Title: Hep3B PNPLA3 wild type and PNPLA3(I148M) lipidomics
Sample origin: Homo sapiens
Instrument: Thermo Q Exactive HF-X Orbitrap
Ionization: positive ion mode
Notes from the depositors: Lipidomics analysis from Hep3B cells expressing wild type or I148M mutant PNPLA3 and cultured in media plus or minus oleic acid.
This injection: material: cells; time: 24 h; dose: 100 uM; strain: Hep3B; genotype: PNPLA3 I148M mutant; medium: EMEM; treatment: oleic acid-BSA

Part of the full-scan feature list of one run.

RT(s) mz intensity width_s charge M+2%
738 683.6081 1.6e6 21 - -
738 482.4047 1.3e6 31 - -
738 724.6047 9.5e5 25 - -
739 614.4835 2.0e6 32 - -
739 665.5981 1.3e6 21 - -
739 714.6584 1.3e6 11 - -
739 657.5924 1.2e6 28 - -
739 512.4153 1.1e6 32 - -
739 668.6167 1.1e6 30 - -
739 572.5245 1.1e6 6 1 -
739 730.6821 6.8e5 16 - -
740 844.5843 2.3e6 8 1 18
740 684.6114 9.3e5 23 - -
740 613.4796 7.2e5 10 - -
741 681.6501 5.3e6 31 - -
741 745.6560 2.3e6 14 - -
741 723.6017 2.1e6 21 - -
741 665.6550 2.0e6 36 - -
741 274.2737 1.8e6 25 - -
741 729.6603 1.4e6 17 1 -
741 707.6048 1.2e6 20 1 -
741 707.4908 7.1e5 11 - -
742 577.5187 3.2e6 12 1 -
742 742.5743 2.0e6 15 1 -
742 683.6566 7.3e5 24 - -
742 571.4606 6.1e5 26 - -
742 703.5402 5.9e5 19 - -
743 496.4204 8.6e5 30 - -
743 246.1010 7.2e5 25 - -
743 313.3209 7.0e5 25 - -
743 637.4799 6.9e5 4 1 -
744 586.5166 1.6e6 9 1 -
744 540.4466 1.0e6 59 - -
744 608.5243 6.3e5 9 - -
745 718.5736 7.9e6 17 1 -
745 858.5972 4.4e6 5 1 -
745 882.5971 1.8e6 5 1 -
745 632.5246 1.1e6 5 - -
745 820.6213 1.0e6 7 - -
745 438.3785 7.6e5 35 - -
745 790.5752 7.5e5 7 - -
746 603.5341 3.0e6 7 1 -
746 856.5817 3.0e6 4 - -
746 744.5892 2.5e6 9 1 -
746 653.5493 5.6e5 14 - -
747 546.5241 2.9e6 10 1 -
747 564.5347 2.7e6 10 1 -
748 728.7872 5.0e6 6 - -
748 740.4209 4.7e6 8 - -
748 1570.1743 3.0e6 4 1 -
748 932.6229 2.5e6 5 1 -
748 741.4358 2.2e6 5 - -
748 718.5384 1.8e6 6 - -
748 1544.1592 1.7e6 4 1 -
748 795.5702 6.4e6 18 - -
748 655.5658 2.1e6 6 - -
748 1518.1441 2.0e6 3 1 -
748 757.6196 1.9e6 4 1 -
748 1594.1778 1.7e6 4 - -
749 1596.1917 3.2e6 4 1 -
749 734.1965 2.1e6 3 - -
749 1529.1310 1.7e6 10 - -
750 798.5402 2.2e6 10 - -
751 1532.1544 3.0e6 6 - -
751 1542.1426 1.7e6 9 - -
752 760.4102 3.5e6 5 3 -
752 1887.4431 1.9e6 4 - -
752 844.5374 1.6e6 6 - -
753 1900.9562 4.9e6 7 - -
753 906.6042 2.7e6 5 - -
753 302.7940 1.9e6 6 - -
754 760.9619 6.7e6 9 1 -
754 214.3940 5.2e6 14 - -
754 760.1854 4.3e6 8 - -
754 1531.6520 3.0e6 4 - -
754 1521.2824 2.1e6 8 - -
754 779.5585 2.1e6 9 - -
754 1151.3613 1.6e6 6 2 -
754 760.1995 6.3e6 8 1 -
754 755.4774 6.1e6 11 - -
754 767.7728 5.6e6 13 - -
754 760.9844 4.2e6 12 1 -
754 629.5501 2.7e6 8 - -
755 760.7580 4.0e6 11 - -
755 1900.4491 3.1e6 8 - -
757 760.4557 5.3e6 15 - -
757 651.5347 4.8e6 8 - -
757 761.1920 2.7e6 10 - -
757 1913.9587 2.6e6 5 - -
758 765.5996 1.4e6 5 - -
759 1558.1681 1.4e6 5 - -
760 214.3892 4.7e6 22 - -
760 786.7827 4.0e6 16 - -
760 781.1768 5.4e6 11 - -
760 302.7887 2.1e6 7 - -
761 692.5220 6.0e6 8 1 -
761 1570.6737 3.4e6 5 - -
762 786.7102 7.6e6 17 1 -
762 786.2023 4.3e6 16 - -
762 841.5780 2.4e6 10 - -
762 788.0197 1.8e6 15 - -
763 794.1096 4.9e6 11 - -
763 786.9990 4.6e6 10 2 -
763 1571.1751 2.6e6 9 - -
763 302.7921 1.8e6 16 - -
764 908.6216 3.4e6 4 - -
765 631.5655 2.9e6 5 - -
765 797.5890 2.3e6 6 2 -
766 840.5735 4.7e6 9 - -
766 734.5297 1.2e6 4 - -
766 1479.1174 8.0e6 10 1 -
766 786.4893 6.8e6 14 - -
766 786.7350 4.7e6 4 1 -
766 786.4412 4.0e6 3 - -
766 756.5527 2.5e6 10 - -
766 824.5544 1.8e6 12 - -
766 834.6021 1.6e6 6 - -
767 1436.0673 7.7e6 5 1 34
767 757.6216 6.6e6 11 1 -
767 740.5197 3.5e6 7 1 -
767 865.5790 2.9e6 5 - -
767 814.5594 2.0e6 10 - -
768 882.6063 6.4e6 6 1 -
768 606.5520 4.0e6 8 - -
769 719.5029 1.9e6 6 - -
770 762.5495 1.3e6 6 - -
771 1596.1924 3.3e6 15 1 47
771 302.7880 1.5e6 8 - -
772 1868.8944 2.0e6 8 - -
772 1902.4178 1.5e6 7 - -
773 214.3904 3.7e6 10 - -
773 1881.3951 3.1e6 6 1 -
773 744.9367 1.9e6 6 - -
773 1869.3928 1.8e6 5 - -
773 773.5872 1.1e6 6 - -
773 308.2949 1.0e6 10 - -
773 1881.8996 3.0e6 6 - -
774 1859.8718 2.6e6 5 2 -
774 1488.5997 1.6e6 5 - -
775 738.6504 3.9e6 9 - -
775 750.5268 3.9e6 10 - -
775 765.5453 2.4e6 9 - -
775 751.5425 1.9e6 13 - -
775 739.6426 1.6e6 7 - -
776 1511.0864 1.9e6 6 - -
776 744.1880 1.8e6 9 - -
777 1872.3769 1.4e6 3 - -
778 764.5420 5.3e6 12 - -
778 1582.1684 1.7e6 19 - -
778 302.7934 1.3e6 18 - -
778 654.5526 1.2e6 3 - -
779 1001.9060 1.4e6 6 - -
779 1562.1143 6.1e6 10 - -
779 1564.1211 3.3e6 10 1 -
779 1534.1005 2.3e6 7 1 -
779 1005.8560 1.8e6 5 1 -
779 1586.1232 9.5e5 17 - -
780 1919.8775 2.1e6 7 - -
780 341.3042 9.0e5 5 - -
781 1578.1475 2.9e6 9 1 107
781 768.1637 1.9e6 6 - -
782 963.9046 4.6e6 10 1 -
782 1561.1125 2.4e6 11 - -
782 1584.1181 1.5e6 14 1 -
782 579.5334 1.1e6 8 - -
782 534.5237 1.0e6 9 - -
783 774.8159 4.4e6 9 - -
783 762.3664 4.2e6 10 - -
783 1920.8780 2.8e6 6 - -
783 1920.3763 2.5e6 3 1 -
783 763.3572 2.2e6 8 - -
783 775.8316 2.1e6 7 - -
783 1589.1335 1.3e6 8 - -
783 1929.3992 1.2e6 9 - -
783 552.5345 9.2e5 5 - -
784 1930.8843 1.2e6 8 2 -
785 1563.1179 5.4e6 11 - -
785 1486.0825 2.6e6 8 1 -
785 659.5430 2.4e6 10 - -
785 806.5042 1.8e6 8 - -
785 754.4896 1.4e6 24 - -
785 814.5567 1.0e6 27 - -
785 839.6247 1.0e6 7 - -
785 934.6366 1.0e6 4 - -
785 755.4820 7.6e5 18 - -
786 1581.1666 2.7e6 16 - -
786 766.7528 1.4e6 27 - -
786 540.5345 1.3e6 5 - -
786 1550.1246 1.0e6 10 1 -
786 704.5776 8.5e5 19 - -
787 653.5491 2.8e6 8 1 -
787 1598.2082 9.1e5 14 - -
788 733.6209 5.3e6 13 - -
788 780.1868 2.0e6 4 - -
788 793.0937 1.8e6 4 - -
788 786.4900 1.5e6 16 - -
788 786.7337 9.7e5 6 - -
788 721.5488 7.3e5 6 - -
788 659.5130 6.3e5 49 - -
788 734.5290 6.1e5 8 - -
788 1566.1310 5.8e5 4 - -
789 658.5396 4.5e6 11 - -
789 760.6664 2.3e6 25 - -
789 1576.1421 1.6e6 14 1 -
789 833.5861 1.4e6 21 - -
789 828.5737 1.3e6 11 - -
789 385.2732 9.3e5 5 - -
789 811.6499 7.1e5 11 - -
790 689.5111 3.2e6 8 1 -
790 799.5440 1.4e6 26 - -
790 1449.0874 1.2e6 6 1 51
790 571.4606 8.2e5 16 - -
791 734.6220 2.3e6 14 - -
791 667.5284 2.0e6 9 1 -
791 705.4847 1.9e6 8 1 -
791 866.5895 1.9e6 12 1 -
791 1475.1035 1.6e6 7 1 71
791 737.5788 1.1e6 18 - -
792 824.5561 3.7e6 23 - -
792 339.2891 2.9e6 9 - -
792 1569.1590 6.2e5 17 - -
793 550.6282 2.2e6 11 1 -
793 760.5032 2.0e6 21 1 -
793 703.5740 1.3e6 33 - -
793 680.4796 1.2e6 73 - -
793 716.5524 7.7e5 72 - -
793 1518.1451 7.1e5 10 - -
793 740.5197 6.5e5 14 - -
793 832.5826 2.3e6 24 - -
793 1553.1336 8.9e5 10 - -
793 826.5592 8.9e5 20 - -
793 782.6051 6.6e5 7 - -
793 730.5372 6.5e5 25 - -
794 798.0926 7.1e5 11 - -
794 800.5459 5.5e5 21 - -
795 794.6055 2.9e6 15 1 -
795 830.6377 1.8e6 30 - -
795 1488.1001 1.7e6 6 1 37
795 752.5586 1.2e6 8 1 -
795 1335.8508 1.2e6 8 1 44
795 825.6183 8.0e5 13 - -
795 1357.8331 7.7e5 8 - -
795 838.5572 7.0e5 44 - -
795 750.5262 6.1e5 5 - -
795 538.5385 5.8e5 23 - -
796 766.5352 4.5e6 10 1 -
796 1552.1316 1.1e6 11 - -
796 566.5503 1.1e6 5 - -
796 282.2790 1.0e6 12 - -
796 786.7348 8.7e5 7 - -
796 1533.1599 7.0e5 7 - -
796 786.1999 7.0e5 12 - -
796 1352.8755 6.7e5 9 1 -
797 809.6495 2.6e6 20 1 -
797 825.5592 1.7e6 22 - -
797 1482.9013 1.0e6 6 1 -
797 1519.1490 6.9e5 7 - -
798 842.5897 9.3e5 15 - -
798 1148.7664 8.2e5 6 1 -
798 591.5340 7.2e5 10 - -
799 809.0836 7.7e5 18 - -
800 754.6156 1.8e6 44 1 -
800 661.5594 6.0e5 8 - -
801 908.6217 5.4e6 7 1 18
801 840.5785 1.3e6 17 1 -
801 804.6210 1.1e6 25 1 -
801 779.5665 9.0e5 11 - -
801 782.6031 7.9e5 8 - -
801 913.5776 7.6e5 6 1 -
801 850.5634 7.3e5 21 - -
801 1568.1561 5.5e5 11 - -
802 631.5656 6.7e6 6 1 12
802 891.5960 2.2e6 6 1 19
802 831.6401 1.1e6 20 - -
802 802.5750 7.3e5 9 - -
802 772.6414 6.1e5 11 - -
803 1279.8248 2.5e6 6 1 34
803 745.6566 1.7e6 20 - -
803 759.6364 1.5e6 14 - -
803 876.5695 1.0e6 14 - -
803 785.0856 8.3e5 6 - -
803 843.5937 5.9e5 11 - -
804 756.5529 7.2e6 10 1 -
804 818.6057 7.2e6 16 1 -
804 798.5412 2.5e6 23 - -
804 1027.9125 1.2e6 12 1 -
804 799.6018 1.1e6 8 - -
804 829.6786 9.8e5 10 - -
805 1005.8556 1.5e6 19 - -
805 793.0950 1.1e6 6 - -
805 771.6359 9.9e5 16 - -
805 766.7577 7.7e5 7 - -
806 835.6017 2.7e6 37 - -
806 1106.7552 1.6e6 9 1 -
807 780.1855 1.1e6 7 - -
808 1103.9403 8.0e5 4 1 -
808 834.5976 5.2e6 37 - -
808 563.4642 3.5e6 5 1 -
808 806.5685 3.0e6 8 1 -
808 537.5351 1.3e6 55 - -
808 579.4376 1.2e6 5 - -
808 1349.0581 1.1e6 9 1 -
808 1006.8602 1.1e6 27 - -
808 1375.0750 9.7e5 18 1 57
808 1309.8339 8.8e5 6 1 -
808 848.6162 8.3e5 7 - -
808 850.6309 7.3e5 28 1 -
808 523.4718 6.9e5 5 - -
808 713.6552 6.4e5 52 - -
808 1326.8599 5.6e5 5 - -
809 745.6213 4.5e6 16 1 -
809 1129.9553 2.9e6 5 1 24
809 558.5089 1.3e6 7 1 -
811 605.4537 5.2e6 7 1 12
811 549.4873 3.5e6 8 1 -
811 285.2421 3.2e6 7 1 -
811 1001.9049 7.4e5 34 - -
811 986.7121 6.3e5 6 - -
811 1534.1760 5.8e5 19 1 -
811 1171.9457 5.7e5 5 - -
812 1155.9706 6.2e6 6 1 32
812 1205.9875 1.1e6 8 1 -
812 658.5955 6.7e5 52 - -
813 1080.7399 2.4e6 7 1 24
813 214.3846 8.6e5 6 - -
813 846.5999 8.0e5 8 1 -
814 706.5378 3.0e6 13 1 -
814 688.5506 1.3e6 5 1 -
814 617.5125 1.0e6 7 1 -
814 672.5250 9.8e5 80 - -
815 634.5399 8.5e6 8 1 13
815 639.4953 8.5e6 9 1 9
815 1232.0016 2.9e6 9 1 36
815 655.4691 2.7e6 9 1 -
816 676.5266 1.0e6 9 1 -
816 287.2365 9.5e5 7 - -
816 723.5102 6.9e5 19 1 -
816 818.5679 6.7e5 8 1 -
816 1282.0191 6.2e5 5 - -
817 361.2731 2.0e6 8 1 -
817 774.5174 1.2e6 20 - -
817 841.6414 8.7e5 21 - -
817 269.2260 6.9e5 5 - -
817 741.5588 6.2e5 18 - -
817 1068.6866 5.9e5 6 - -
817 626.5218 5.8e5 5 - -
817 643.5290 6.1e6 7 1 13
817 617.5494 1.5e6 6 1 -
817 1308.0342 1.2e6 6 1 41
817 780.5503 1.1e6 12 1 -
817 655.5648 8.6e5 8 - -
817 1571.1809 6.2e5 11 - -
817 1506.1449 5.9e5 8 - -
817 934.6373 5.8e5 5 - -
818 702.5425 7.6e6 9 1 -
818 1258.0174 2.8e6 7 1 47
818 524.5395 2.1e6 6 1 -
818 798.6565 1.8e6 17 - -
818 1528.1293 1.2e6 6 1 94
818 1557.1657 9.4e5 10 1 -
818 625.5190 8.2e5 9 - -
818 768.3342 7.6e5 12 - -
818 1518.1469 7.1e5 8 1 -
818 780.9424 7.0e5 14 - -
818 822.6350 6.1e5 13 1 -
818 775.6865 5.8e5 10 - -
819 629.5498 7.5e6 8 1 15
819 591.5341 3.2e6 10 1 -
819 754.5353 1.9e6 9 1 -
819 1502.1156 1.1e6 9 1 62
819 1582.1760 8.5e5 8 - -
819 653.5497 8.0e5 7 1 -
819 1389.0898 7.3e5 18 - -
819 1154.7530 5.7e5 6 - -
819 338.3414 5.6e5 62 - -
820 1132.7708 4.1e6 7 1 26
820 1540.1308 2.1e6 7 1 68
820 1544.1613 1.5e6 9 1 -
820 1149.7962 9.9e5 7 1 -
820 740.5561 9.0e5 22 - -
820 1483.9345 8.3e5 5 1 -
821 797.6541 3.1e6 17 - -
821 1556.1618 1.1e6 8 - -
821 774.6834 1.1e6 17 - -
821 774.6668 8.9e5 17 - -
821 1564.1292 7.6e5 7 1 -
821 776.8589 7.1e5 5 - -
821 1570.1770 6.9e5 10 - -
821 704.5493 6.7e5 10 - -
821 1363.0737 6.3e5 16 1 -
821 764.3539 5.8e5 5 - -
822 792.5506 6.1e6 10 1 -
822 860.6135 1.3e6 22 1 -
822 1401.0879 6.1e5 29 1 -
823 313.2733 3.5e6 14 1 -
823 1155.9700 2.0e6 6 - -
823 387.2891 1.2e6 5 - -
824 1181.9862 5.8e6 8 1 28
824 728.5583 3.9e6 11 1 -
824 707.5004 3.0e6 7 1 25
